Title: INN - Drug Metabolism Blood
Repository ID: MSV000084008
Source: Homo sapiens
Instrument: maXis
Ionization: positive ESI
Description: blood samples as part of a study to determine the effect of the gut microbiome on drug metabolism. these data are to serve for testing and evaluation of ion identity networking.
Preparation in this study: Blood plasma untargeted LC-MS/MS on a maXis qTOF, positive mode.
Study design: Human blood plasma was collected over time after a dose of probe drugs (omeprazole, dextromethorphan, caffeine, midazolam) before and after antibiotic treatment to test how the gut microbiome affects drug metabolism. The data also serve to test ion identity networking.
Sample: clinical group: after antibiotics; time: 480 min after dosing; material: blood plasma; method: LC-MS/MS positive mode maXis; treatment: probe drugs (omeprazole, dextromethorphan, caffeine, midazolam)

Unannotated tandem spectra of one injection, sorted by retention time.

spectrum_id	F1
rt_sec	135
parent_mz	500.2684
84.077[0.125]
86.098[0.209]
121.083[0.106]
132.076[0.108]
208.074[0.163]
209.106[0.108]
222.064[0.106]
313.673[0.125]
322.171[0.165]
338.183[0.114]
354.912[0.125]
379.214[0.149]
383.260[0.122]
403.200[0.141]
457.247[0.108]
483.262[0.219]
494.580[0.138]
500.263[1.000]
END

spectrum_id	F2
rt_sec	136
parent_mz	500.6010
86.095[0.546]
120.080[0.384]
129.100[0.748]
172.068[0.798]
197.164[0.465]
310.698[0.536]
336.166[1.000]
358.182[0.435]
370.084[0.394]
408.261[0.485]
419.723[0.637]
428.727[0.384]
452.270[0.525]
462.237[0.515]
474.775[0.435]
494.586[0.919]
495.261[0.839]
496.991[0.435]
END

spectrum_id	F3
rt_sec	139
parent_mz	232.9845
146.114[0.108]
153.024[0.430]
169.022[0.051]
187.034[0.161]
214.961[0.063]
232.986[1.000]
END

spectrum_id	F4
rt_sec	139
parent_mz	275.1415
98.024[0.091]
99.983[0.066]
132.012[0.085]
154.120[0.119]
155.125[0.066]
169.015[0.064]
179.065[0.066]
186.091[0.062]
191.071[0.062]
195.084[0.081]
209.080[0.047]
212.104[0.053]
228.161[0.045]
231.129[0.117]
232.985[0.100]
249.106[0.049]
258.119[0.066]
275.144[1.000]
END

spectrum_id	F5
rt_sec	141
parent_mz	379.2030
116.069[1.000]
155.080[0.089]
169.130[0.133]
175.121[0.089]
197.131[0.188]
203.101[0.228]
277.950[0.117]
285.164[0.089]
302.150[0.093]
321.675[0.173]
325.982[0.084]
328.668[0.230]
328.700[0.142]
329.676[0.093]
346.166[0.093]
360.710[0.086]
370.200[0.228]
377.140[0.215]
END

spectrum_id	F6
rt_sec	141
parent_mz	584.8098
168.079[0.154]
169.096[0.111]
211.143[0.128]
233.008[0.101]
293.111[0.158]
349.298[0.117]
398.168[0.121]
452.243[0.409]
452.751[0.225]
477.711[0.128]
500.766[0.873]
501.262[0.396]
501.763[0.138]
502.764[0.104]
536.779[0.188]
550.771[0.107]
579.637[0.117]
584.805[1.000]
END

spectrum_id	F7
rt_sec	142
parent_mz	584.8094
169.100[0.333]
183.146[0.091]
232.979[0.126]
261.031[0.114]
267.108[0.109]
269.123[0.091]
403.708[0.159]
407.098[0.109]
452.242[0.184]
452.748[0.101]
500.763[1.000]
501.266[0.384]
501.315[0.109]
501.773[0.159]
548.883[0.099]
552.971[0.099]
558.017[0.129]
584.817[0.662]
END

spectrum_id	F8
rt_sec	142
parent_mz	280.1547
85.028[0.251]
123.042[0.105]
192.090[0.097]
216.939[0.091]
221.083[0.127]
232.102[0.091]
280.157[1.000]
END

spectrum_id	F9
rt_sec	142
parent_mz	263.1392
77.037[0.259]
97.097[0.459]
116.070[0.788]
121.079[0.447]
132.016[0.765]
140.102[0.577]
155.089[0.400]
158.126[0.647]
159.122[0.400]
180.137[0.506]
189.096[0.741]
196.929[0.435]
198.093[0.412]
210.992[0.329]
216.105[1.000]
219.100[0.376]
244.100[0.812]
245.079[0.906]
END

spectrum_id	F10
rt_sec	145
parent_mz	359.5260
86.058[0.194]
112.085[0.242]
120.079[1.000]
121.082[0.146]
158.087[0.137]
175.119[0.497]
192.115[0.177]
209.141[0.269]
210.124[0.415]
211.122[0.182]
237.134[0.120]
254.159[0.244]
290.146[0.108]
305.157[0.185]
322.186[0.238]
323.187[0.178]
329.678[0.125]
353.857[0.141]
END

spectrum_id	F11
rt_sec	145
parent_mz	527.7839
106.045[0.583]
201.131[1.000]
232.927[0.514]
242.129[0.681]
269.127[0.528]
298.061[0.514]
314.211[0.722]
341.050[0.528]
351.014[0.597]
352.995[0.569]
370.199[0.667]
402.217[0.694]
402.888[0.917]
432.940[0.764]
452.248[1.000]
509.276[0.542]
520.915[0.528]
523.806[0.694]
END

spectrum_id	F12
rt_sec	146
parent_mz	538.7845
130.098[0.048]
135.042[0.043]
159.091[0.058]
175.120[0.063]
191.102[0.047]
300.108[0.043]
460.743[0.045]
489.038[0.048]
494.199[0.046]
496.835[0.051]
518.986[0.045]
520.716[0.046]
530.268[0.161]
530.770[0.097]
532.762[0.072]
536.854[0.054]
537.121[0.047]
538.784[1.000]
END

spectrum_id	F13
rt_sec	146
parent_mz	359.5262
112.084[0.141]
120.079[1.000]
121.085[0.130]
157.097[0.173]
175.118[0.211]
210.122[0.576]
217.130[0.091]
254.161[0.165]
268.127[0.069]
272.157[0.152]
290.147[0.109]
305.167[0.100]
306.667[0.174]
307.161[0.121]
322.190[0.177]
329.672[0.231]
330.167[0.111]
353.854[0.101]
END

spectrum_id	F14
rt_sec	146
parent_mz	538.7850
97.074[0.044]
157.109[0.043]
166.125[0.053]
175.121[0.044]
219.096[0.049]
256.148[0.051]
306.159[0.052]
402.207[0.037]
460.737[0.037]
470.111[0.041]
477.928[0.040]
484.217[0.047]
523.784[0.038]
531.275[0.038]
536.309[0.056]
536.779[0.052]
536.925[0.042]
538.784[1.000]
END

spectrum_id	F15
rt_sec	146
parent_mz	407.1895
116.992[0.075]
117.078[0.086]
118.961[0.089]
159.085[0.211]
195.093[0.072]
195.170[0.064]
229.148[0.114]
232.984[0.067]
235.084[0.083]
245.166[0.092]
271.096[0.086]
288.105[0.092]
293.069[0.103]
314.049[0.150]
351.200[0.081]
357.983[0.103]
359.446[0.161]
407.189[1.000]
END

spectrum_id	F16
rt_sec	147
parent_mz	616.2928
120.078[0.245]
145.055[0.210]
159.076[0.402]
160.078[0.205]
186.971[0.219]
187.067[0.371]
393.961[0.357]
460.159[0.303]
478.251[0.237]
478.757[0.371]
535.297[0.357]
540.005[0.674]
601.607[0.219]
608.343[0.308]
610.288[0.237]
610.964[0.353]
611.291[0.210]
616.293[1.000]
END

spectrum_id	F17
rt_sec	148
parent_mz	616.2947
187.069[1.000]
210.918[0.338]
267.941[0.373]
271.032[0.400]
289.941[0.800]
291.059[0.379]
291.955[0.338]
309.953[0.310]
313.976[0.373]
353.953[0.455]
413.977[0.779]
478.000[0.607]
537.534[0.379]
540.010[0.352]
554.269[0.435]
558.016[0.359]
610.620[0.573]
616.303[0.655]
END

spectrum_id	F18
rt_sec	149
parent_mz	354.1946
112.085[0.086]
120.080[1.000]
121.082[0.088]
155.081[0.050]
157.101[0.065]
162.114[0.076]
175.118[0.326]
176.123[0.050]
195.114[0.100]
210.125[0.347]
217.131[0.094]
237.133[0.076]
245.127[0.060]
254.160[0.203]
305.161[0.074]
321.674[0.077]
322.187[0.215]
348.192[0.138]
END

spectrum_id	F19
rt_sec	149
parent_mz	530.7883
157.106[0.029]
157.132[0.032]
175.119[0.033]
185.090[0.020]
401.218[0.015]
402.221[0.019]
404.206[0.025]
409.235[0.014]
440.702[0.018]
452.744[0.014]
453.239[0.012]
501.257[0.020]
501.764[0.025]
516.294[0.012]
522.275[0.076]
522.769[0.015]
523.265[0.024]
530.788[1.000]
END

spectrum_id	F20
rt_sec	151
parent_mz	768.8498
159.075[0.094]
175.118[0.060]
187.070[0.056]
274.103[0.063]
313.114[0.105]
445.249[0.243]
446.159[0.051]
446.252[0.132]
460.169[0.051]
461.166[0.055]
574.294[0.146]
614.201[0.059]
645.328[0.374]
646.327[0.070]
724.340[0.051]
758.421[0.159]
759.833[0.062]
768.847[1.000]
END

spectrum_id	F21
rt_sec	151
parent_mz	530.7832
106.049[0.045]
157.108[0.059]
167.117[0.111]
185.132[0.057]
197.046[0.048]
201.122[0.063]
292.137[0.049]
348.196[0.054]
357.080[0.052]
444.117[0.052]
453.244[0.071]
470.923[0.047]
477.253[0.059]
522.274[0.089]
522.733[0.049]
524.782[0.052]
525.527[0.052]
530.787[1.000]
END

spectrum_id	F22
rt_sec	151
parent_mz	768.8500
187.071[0.024]
274.104[0.041]
284.080[0.022]
313.119[0.030]
442.159[0.034]
445.250[0.120]
460.167[0.053]
574.294[0.105]
575.294[0.043]
632.217[0.048]
645.336[0.161]
646.326[0.101]
676.821[0.042]
758.414[0.127]
759.414[0.043]
759.840[0.053]
760.343[0.035]
768.851[1.000]
END

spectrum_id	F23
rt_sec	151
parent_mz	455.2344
111.074[0.100]
129.100[0.495]
143.126[0.102]
226.152[0.280]
245.115[0.142]
259.139[0.175]
268.109[0.127]
269.213[0.107]
281.130[0.130]
285.134[0.150]
295.149[0.147]
331.205[0.302]
375.169[0.117]
414.198[0.193]
432.206[0.177]
432.734[0.162]
447.213[0.188]
455.237[1.000]
END

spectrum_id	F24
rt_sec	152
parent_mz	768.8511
145.061[0.040]
159.074[0.052]
187.069[0.082]
274.103[0.072]
302.094[0.039]
341.104[0.048]
400.142[0.041]
445.258[0.071]
446.254[0.049]
482.188[0.037]
574.297[0.094]
645.331[0.246]
646.339[0.135]
676.322[0.069]
676.834[0.041]
758.407[0.212]
760.851[0.062]
768.852[1.000]
END

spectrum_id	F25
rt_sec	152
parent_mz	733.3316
165.058[0.088]
182.087[0.203]
185.053[0.089]
187.070[0.155]
239.104[0.079]
242.073[0.152]
268.125[0.081]
296.126[0.099]
320.126[0.093]
353.143[0.071]
445.259[0.117]
561.178[0.074]
574.290[0.103]
632.301[0.119]
632.805[0.096]
645.332[0.304]
724.324[0.111]
733.328[1.000]
END

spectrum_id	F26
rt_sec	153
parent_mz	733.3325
136.074[0.122]
165.052[0.245]
182.080[0.555]
239.102[0.441]
269.132[0.118]
296.126[0.168]
337.147[0.150]
353.150[0.125]
389.133[0.105]
440.175[0.187]
445.261[0.170]
623.796[0.107]
632.291[0.123]
645.321[0.164]
649.294[0.122]
708.253[0.101]
724.323[0.204]
733.330[1.000]
END

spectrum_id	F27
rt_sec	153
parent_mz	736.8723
136.076[0.300]
165.051[0.212]
182.078[1.000]
183.076[0.149]
202.081[0.198]
239.104[0.386]
259.103[0.230]
260.104[0.198]
268.132[0.167]
497.199[0.149]
498.188[0.146]
645.338[0.149]
697.689[0.151]
707.227[0.167]
715.957[0.167]
733.327[0.328]
733.833[0.333]
734.833[0.207]
END

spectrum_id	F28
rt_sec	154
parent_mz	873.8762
156.076[0.077]
211.106[0.051]
213.098[0.042]
214.120[0.044]
230.076[0.060]
264.062[0.047]
280.129[0.049]
356.108[0.037]
426.172[0.045]
455.150[0.041]
527.256[0.039]
528.266[0.043]
560.258[0.043]
598.921[0.035]
674.337[0.054]
865.375[0.056]
871.925[0.037]
873.876[1.000]
END

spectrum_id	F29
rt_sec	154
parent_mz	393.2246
128.108[0.145]
129.109[0.132]
143.050[0.152]
182.059[0.092]
210.111[0.095]
230.146[0.185]
231.173[0.135]
232.162[0.097]
255.054[0.105]
269.939[0.080]
273.125[0.080]
273.180[1.000]
274.179[0.130]
277.051[0.095]
287.014[0.095]
309.184[0.162]
335.119[0.080]
353.134[0.097]
END

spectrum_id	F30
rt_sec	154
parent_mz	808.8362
185.130[0.081]
313.117[0.142]
442.167[0.100]
445.251[0.172]
446.246[0.093]
454.169[0.087]
512.145[0.084]
574.290[0.136]
614.197[0.087]
644.005[0.096]
646.333[0.104]
758.413[0.159]
759.417[0.090]
759.842[0.188]
760.338[0.103]
760.856[0.165]
791.798[0.089]
808.834[1.000]
END

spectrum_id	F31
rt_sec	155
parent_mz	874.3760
213.097[0.034]
240.132[0.036]
292.100[0.036]
428.154[0.031]
497.201[0.044]
509.790[0.026]
527.270[0.090]
528.265[0.034]
559.755[0.035]
626.264[0.026]
674.348[0.035]
675.333[0.035]
723.255[0.033]
740.279[0.031]
786.345[0.033]
865.381[0.042]
866.873[0.037]
874.373[1.000]
END

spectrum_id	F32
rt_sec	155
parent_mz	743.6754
188.090[0.072]
202.088[0.074]
240.132[0.104]
337.155[0.060]
359.118[0.081]
382.171[0.074]
478.902[0.072]
498.180[0.066]
503.282[0.071]
575.735[0.078]
590.962[0.066]
680.349[0.207]
681.984[0.060]
687.862[0.065]
731.601[0.078]
732.668[0.083]
738.345[0.109]
743.681[1.000]
END

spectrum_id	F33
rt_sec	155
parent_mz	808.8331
165.116[0.089]
192.890[0.089]
256.081[0.133]
260.139[0.101]
445.256[0.118]
499.192[0.149]
502.881[0.092]
645.327[0.130]
646.326[0.111]
657.003[0.094]
662.256[0.125]
689.336[0.133]
750.776[0.135]
758.410[0.219]
758.725[0.101]
787.797[0.125]
796.399[0.092]
808.836[1.000]
END

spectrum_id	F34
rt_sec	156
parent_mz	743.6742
122.059[0.235]
123.048[0.230]
195.112[0.214]
214.081[0.204]
240.132[0.429]
268.124[0.235]
382.174[0.245]
471.207[0.235]
504.767[0.235]
540.940[0.204]
605.781[0.209]
641.331[0.199]
644.000[0.429]
648.624[0.224]
680.354[0.255]
723.260[0.265]
741.375[0.281]
743.679[1.000]
END

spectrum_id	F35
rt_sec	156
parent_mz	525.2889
101.070[0.027]
201.128[0.050]
258.931[0.039]
265.990[0.025]
280.993[0.027]
299.083[0.030]
350.190[0.029]
350.995[0.036]
367.125[0.031]
369.197[0.034]
441.880[0.036]
454.228[0.027]
462.896[0.028]
468.027[0.025]
479.544[0.036]
482.239[0.038]
507.016[0.040]
525.285[1.000]
END

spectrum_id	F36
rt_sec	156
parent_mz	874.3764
82.943[0.102]
231.097[0.064]
268.129[0.099]
344.120[0.114]
413.242[0.084]
468.217[0.071]
486.392[0.078]
497.205[0.079]
561.121[0.069]
618.608[0.079]
642.206[0.061]
681.344[0.063]
683.802[0.081]
835.390[0.063]
836.226[0.064]
858.261[0.061]
871.294[0.061]
874.379[1.000]
END

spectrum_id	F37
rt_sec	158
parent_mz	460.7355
120.078[0.222]
121.083[0.051]
185.103[0.055]
235.916[0.049]
263.138[1.000]
264.142[0.273]
269.002[0.059]
286.159[0.053]
320.668[0.058]
321.177[0.060]
342.064[0.053]
349.185[0.071]
369.196[0.129]
378.201[0.194]
424.229[0.160]
451.733[0.083]
452.249[0.059]
460.735[0.296]
END

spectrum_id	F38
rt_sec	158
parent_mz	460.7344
254.163[0.045]
263.139[1.000]
264.143[0.188]
350.171[0.055]
351.182[0.050]
364.194[0.053]
369.686[0.050]
378.194[0.135]
378.698[0.074]
407.674[0.041]
424.228[0.071]
425.228[0.041]
451.722[0.102]
452.232[0.069]
460.739[0.245]
END

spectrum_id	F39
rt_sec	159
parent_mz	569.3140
102.051[0.027]
165.052[0.029]
209.032[0.025]
259.088[0.034]
299.964[0.026]
305.373[0.034]
310.132[0.029]
311.134[0.031]
354.151[0.032]
366.946[0.035]
374.991[0.028]
422.979[0.028]
428.261[0.044]
451.907[0.026]
460.177[0.025]
460.728[0.030]
480.159[0.028]
569.315[1.000]
END

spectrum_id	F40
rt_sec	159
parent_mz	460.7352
167.080[0.049]
254.162[0.096]
263.139[1.000]
264.141[0.076]
319.071[0.049]
320.670[0.054]
329.681[0.077]
330.172[0.074]
350.172[0.110]
369.190[0.099]
369.693[0.104]
378.194[0.207]
378.693[0.057]
396.233[0.060]
432.227[0.070]
442.064[0.049]
451.735[0.080]
460.737[0.177]
END

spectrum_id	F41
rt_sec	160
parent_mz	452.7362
120.081[0.054]
157.096[0.054]
167.121[0.061]
185.128[0.065]
239.088[0.346]
263.139[1.000]
264.140[0.169]
316.176[0.050]
321.668[0.049]
332.160[0.052]
361.194[0.071]
370.198[0.121]
371.202[0.141]
380.241[0.053]
408.239[0.120]
443.730[0.087]
451.098[0.057]
452.738[0.225]
END

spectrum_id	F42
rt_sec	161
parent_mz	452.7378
239.089[0.051]
263.138[1.000]
264.142[0.171]
350.173[0.091]
361.192[0.069]
362.192[0.041]
370.198[0.131]
370.698[0.057]
408.233[0.051]
443.736[0.067]
452.738[0.234]
END

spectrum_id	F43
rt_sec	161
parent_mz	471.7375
86.095[1.000]
110.072[0.099]
132.104[0.361]
173.127[0.113]
228.078[0.067]
269.068[0.062]
296.152[0.138]
324.148[0.147]
349.650[0.064]
374.651[0.153]
406.202[0.116]
427.689[0.064]
448.693[0.064]
456.713[0.271]
457.204[0.093]
462.731[0.150]
468.011[0.080]
470.231[0.065]
END

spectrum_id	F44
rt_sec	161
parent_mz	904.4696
168.071[0.026]
175.091[0.027]
215.057[0.028]
226.114[0.063]
254.162[0.044]
261.094[0.026]
314.167[0.026]
315.074[0.027]
358.140[0.024]
375.169[0.137]
625.307[0.035]
733.002[0.031]
757.377[0.027]
857.447[0.026]
887.454[0.026]
900.420[0.027]
901.424[0.025]
904.469[1.000]
END

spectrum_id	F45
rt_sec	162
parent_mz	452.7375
120.081[0.106]
263.139[1.000]
264.142[0.207]
312.667[0.096]
321.669[0.086]
350.170[0.098]
361.190[0.059]
370.198[0.114]
370.698[0.077]
408.234[0.042]
443.731[0.114]
452.739[0.182]
END

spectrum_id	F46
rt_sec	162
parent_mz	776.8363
175.121[0.249]
246.156[0.278]
333.155[0.161]
333.188[0.605]
480.260[1.000]
497.204[0.290]
498.169[0.140]
566.216[0.140]
643.325[0.152]
684.347[0.269]
690.447[0.132]
692.815[0.146]
714.683[0.205]
740.281[0.216]
741.266[0.181]
768.825[0.199]
769.805[0.234]
776.830[0.333]
END

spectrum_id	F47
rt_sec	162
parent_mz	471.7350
86.093[0.915]
208.961[0.809]
261.113[0.723]
272.112[0.574]
286.048[0.829]
295.195[0.809]
375.204[0.766]
379.973[0.723]
429.240[0.851]
436.189[0.702]
448.206[0.681]
451.705[0.659]
452.246[0.617]
453.357[1.000]
456.702[0.851]
457.700[0.596]
463.193[0.872]
469.190[0.596]
END

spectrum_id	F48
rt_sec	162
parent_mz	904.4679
226.943[0.040]
253.171[0.044]
353.031[0.043]
534.471[0.040]
604.338[0.044]
611.245[0.042]
645.013[0.065]
716.096[0.048]
803.199[0.047]
808.043[0.061]
845.427[0.047]
880.459[0.045]
887.434[0.066]
899.434[0.045]
900.862[0.046]
902.156[0.049]
902.963[0.045]
904.467[1.000]
END

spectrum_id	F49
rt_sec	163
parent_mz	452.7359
120.082[0.071]
157.100[0.040]
195.112[0.056]
263.139[1.000]
264.138[0.126]
321.670[0.052]
350.175[0.101]
351.175[0.041]
361.195[0.068]
370.201[0.100]
370.701[0.057]
408.234[0.071]
452.738[0.218]
END

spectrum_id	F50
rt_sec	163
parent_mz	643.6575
86.096[0.382]
120.075[0.382]
173.125[0.588]
202.126[0.872]
272.167[0.500]
322.193[0.392]
330.973[0.509]
357.120[0.372]
408.951[0.421]
502.580[0.608]
572.969[0.470]
580.271[0.509]
616.309[0.411]
626.737[0.431]
627.057[0.470]
633.805[0.509]
641.293[0.872]
643.654[1.000]
END

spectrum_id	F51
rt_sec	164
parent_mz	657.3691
175.120[0.081]
340.995[0.073]
352.894[0.075]
357.227[0.071]
383.940[0.086]
496.872[0.069]
500.963[0.067]
532.682[0.071]
539.904[0.096]
543.972[0.071]
552.965[0.081]
578.217[0.086]
578.431[0.094]
582.305[0.075]
584.706[0.065]
597.931[0.067]
609.989[0.073]
657.368[1.000]
END

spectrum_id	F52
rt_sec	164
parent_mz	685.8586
104.050[0.547]
155.080[0.406]
187.107[0.359]
246.098[0.398]
310.156[0.375]
350.145[0.406]
396.699[0.375]
419.250[0.547]
464.216[0.422]
540.267[0.562]
540.596[1.000]
540.925[0.375]
552.988[0.414]
556.300[0.406]
591.963[0.539]
592.290[0.820]
664.892[0.547]
685.860[0.648]
END

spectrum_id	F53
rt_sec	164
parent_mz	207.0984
105.029[0.101]
126.993[0.099]
133.102[0.082]
139.070[0.079]
143.991[0.043]
203.026[0.038]
207.102[1.000]
END

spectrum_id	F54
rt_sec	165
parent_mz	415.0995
80.946[0.072]
86.099[0.087]
89.061[0.068]
229.982[0.134]
231.161[0.060]
254.082[0.078]
263.057[0.066]
270.137[0.060]
275.087[0.072]
307.051[0.081]
317.080[0.178]
317.141[0.072]
335.084[0.085]
353.982[0.064]
397.089[0.452]
412.042[0.070]
413.262[0.078]
415.101[1.000]
END

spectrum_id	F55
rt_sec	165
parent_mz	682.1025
155.079[0.176]
226.148[0.144]
263.136[0.428]
367.153[0.214]
420.208[0.132]
443.211[0.155]
466.227[0.135]
488.575[0.144]
498.292[0.158]
540.252[0.220]
554.823[0.317]
555.331[0.170]
609.788[0.141]
622.290[0.161]
628.793[0.126]
674.376[0.129]
680.415[0.126]
682.101[1.000]
END

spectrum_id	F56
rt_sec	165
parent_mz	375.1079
125.021[0.068]
127.022[0.049]
130.085[0.058]
149.070[0.049]
166.081[0.053]
169.062[0.050]
171.080[1.000]
172.085[0.149]
211.074[0.059]
212.076[0.087]
213.091[0.075]
215.000[0.072]
236.111[0.075]
245.045[0.052]
247.089[0.058]
342.090[0.052]
352.995[0.059]
375.112[0.148]
END

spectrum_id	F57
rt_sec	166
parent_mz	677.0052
86.094[0.204]
110.071[0.260]
155.086[0.446]
209.102[0.166]
214.155[0.671]
242.146[0.208]
263.140[0.671]
282.149[0.201]
299.168[0.339]
384.267[0.208]
394.254[0.170]
395.225[0.312]
418.209[0.190]
563.282[0.194]
577.281[0.315]
670.998[0.194]
674.645[0.232]
677.005[1.000]
END

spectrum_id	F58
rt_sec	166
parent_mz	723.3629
86.094[0.208]
155.077[0.191]
173.129[0.098]
310.136[0.165]
367.236[0.397]
368.236[0.111]
395.229[0.288]
464.208[0.138]
540.599[0.212]
540.929[0.103]
556.300[0.103]
591.622[1.000]
591.955[0.853]
592.286[0.183]
592.630[0.180]
606.295[0.097]
648.663[0.091]
723.359[0.920]
END

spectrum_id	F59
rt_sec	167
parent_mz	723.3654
86.095[0.385]
155.085[0.191]
367.229[0.249]
395.238[0.131]
429.293[0.123]
499.747[0.120]
591.617[0.552]
591.955[1.000]
592.288[0.229]
592.959[0.137]
605.780[0.205]
606.281[0.153]
635.320[0.153]
643.178[0.117]
644.006[0.123]
711.362[0.126]
721.375[0.117]
723.367[0.683]
END

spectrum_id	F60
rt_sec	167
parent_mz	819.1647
213.088[0.119]
263.141[0.380]
523.767[0.122]
528.245[0.128]
549.256[0.128]
557.314[0.122]
577.771[0.323]
609.281[0.131]
655.278[0.122]
681.040[0.122]
718.864[0.145]
740.962[0.125]
754.643[0.131]
763.411[0.148]
799.396[0.125]
816.774[0.131]
817.599[0.128]
819.168[1.000]
END

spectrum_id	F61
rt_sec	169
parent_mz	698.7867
120.075[0.156]
121.083[0.216]
177.086[1.000]
230.073[0.216]
235.113[0.260]
268.139[0.149]
497.207[0.197]
530.214[0.241]
583.986[0.149]
594.230[0.194]
611.254[0.184]
644.010[0.562]
645.259[0.305]
645.761[0.209]
654.268[0.400]
654.762[0.165]
689.771[0.190]
692.036[0.162]
END

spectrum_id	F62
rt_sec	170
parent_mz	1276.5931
344.185[0.115]
356.152[0.135]
453.170[0.089]
498.277[0.094]
786.302[0.098]
911.118[0.089]
961.366[0.129]
985.398[0.094]
1001.012[0.083]
1005.986[0.109]
1006.321[0.100]
1047.948[0.105]
1049.456[0.166]
1163.556[0.098]
1169.524[0.486]
1170.545[0.131]
1236.914[0.105]
1276.587[1.000]
END

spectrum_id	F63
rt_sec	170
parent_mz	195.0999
112.004[0.059]
163.053[0.059]
176.076[0.114]
195.100[1.000]
END

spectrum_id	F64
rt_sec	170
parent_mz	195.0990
76.003[0.046]
95.085[0.036]
135.043[0.131]
139.073[0.058]
141.967[0.029]
177.127[0.052]
179.041[0.076]
195.100[1.000]
END

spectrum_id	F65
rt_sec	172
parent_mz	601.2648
191.116[0.087]
224.109[0.061]
240.125[0.053]
241.096[0.065]
255.113[0.378]
257.117[0.059]
285.124[0.252]
286.125[0.161]
299.134[0.098]
300.147[0.076]
301.117[0.263]
301.154[0.305]
302.119[0.098]
302.163[0.075]
393.145[0.108]
594.740[0.051]
599.391[0.056]
601.268[1.000]
END

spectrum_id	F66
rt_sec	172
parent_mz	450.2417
120.078[0.097]
141.016[0.185]
191.044[0.107]
219.103[0.129]
222.115[0.119]
262.914[0.122]
263.133[0.154]
275.150[0.176]
300.143[0.097]
325.111[0.119]
326.139[0.157]
365.185[0.107]
385.023[0.088]
413.217[0.100]
427.071[0.100]
434.069[0.088]
448.226[0.097]
450.242[1.000]
END

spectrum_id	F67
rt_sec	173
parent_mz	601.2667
191.118[0.134]
227.114[0.108]
241.094[0.125]
255.111[0.347]
256.115[0.136]
257.122[0.108]
271.140[0.064]
284.122[0.069]
285.123[0.385]
286.125[0.126]
299.136[0.142]
300.144[0.193]
301.119[0.658]
301.155[0.244]
302.136[0.160]
319.144[0.086]
347.151[0.077]
601.270[1.000]
END

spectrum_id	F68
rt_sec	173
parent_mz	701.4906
162.054[0.075]
448.040[0.082]
507.063[0.075]
536.756[0.093]
555.227[0.077]
581.998[0.075]
583.139[0.072]
618.222[0.075]
644.014[0.832]
645.013[0.175]
665.247[0.072]
673.391[0.084]
676.379[0.082]
690.224[0.077]
694.751[0.142]
697.906[0.089]
699.818[0.093]
701.490[1.000]
END

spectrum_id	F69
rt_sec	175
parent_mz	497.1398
97.988[0.085]
120.079[0.112]
158.055[0.085]
279.824[0.083]
301.135[0.115]
319.193[0.088]
321.111[1.000]
322.110[0.122]
325.069[0.202]
339.129[0.151]
351.933[0.102]
352.920[0.098]
360.129[0.093]
435.132[0.100]
494.266[0.417]
495.272[0.324]
495.313[0.098]
497.133[0.312]
END

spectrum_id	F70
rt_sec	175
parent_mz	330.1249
127.110[0.110]
149.068[0.092]
150.096[0.174]
151.113[0.110]
153.003[0.124]
169.116[0.135]
182.060[0.202]
183.072[0.128]
183.119[0.145]
187.131[0.131]
199.142[0.128]
228.137[0.106]
240.107[0.124]
297.146[0.245]
298.908[0.092]
308.206[0.106]
315.177[0.106]
330.126[1.000]
END

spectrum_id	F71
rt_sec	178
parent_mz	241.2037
81.068[0.051]
123.115[0.207]
124.118[0.038]
139.114[0.057]
140.143[0.115]
241.204[1.000]
END

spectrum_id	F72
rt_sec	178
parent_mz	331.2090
93.071[0.059]
118.959[0.034]
148.003[0.045]
163.083[0.033]
193.033[0.044]
201.133[0.047]
207.046[0.048]
236.102[0.062]
263.126[0.051]
273.103[0.058]
274.093[0.030]
274.124[0.048]
274.965[0.065]
283.043[0.031]
290.992[0.061]
309.107[0.074]
329.141[0.030]
331.210[1.000]
END

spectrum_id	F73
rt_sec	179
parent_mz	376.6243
123.064[0.152]
149.068[1.000]
151.985[0.204]
152.990[0.135]
166.084[0.941]
184.095[0.138]
217.140[0.149]
230.045[0.433]
242.044[0.131]
245.132[0.145]
294.093[0.177]
317.112[0.156]
323.096[0.246]
323.175[0.138]
324.061[0.135]
345.090[0.135]
346.152[0.149]
368.130[0.204]
END

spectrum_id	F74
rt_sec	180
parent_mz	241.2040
123.115[0.225]
140.142[0.028]
191.932[0.021]
195.035[0.034]
197.015[0.028]
198.960[0.028]
230.984[0.030]
233.204[0.031]
238.094[0.033]
241.205[1.000]
END
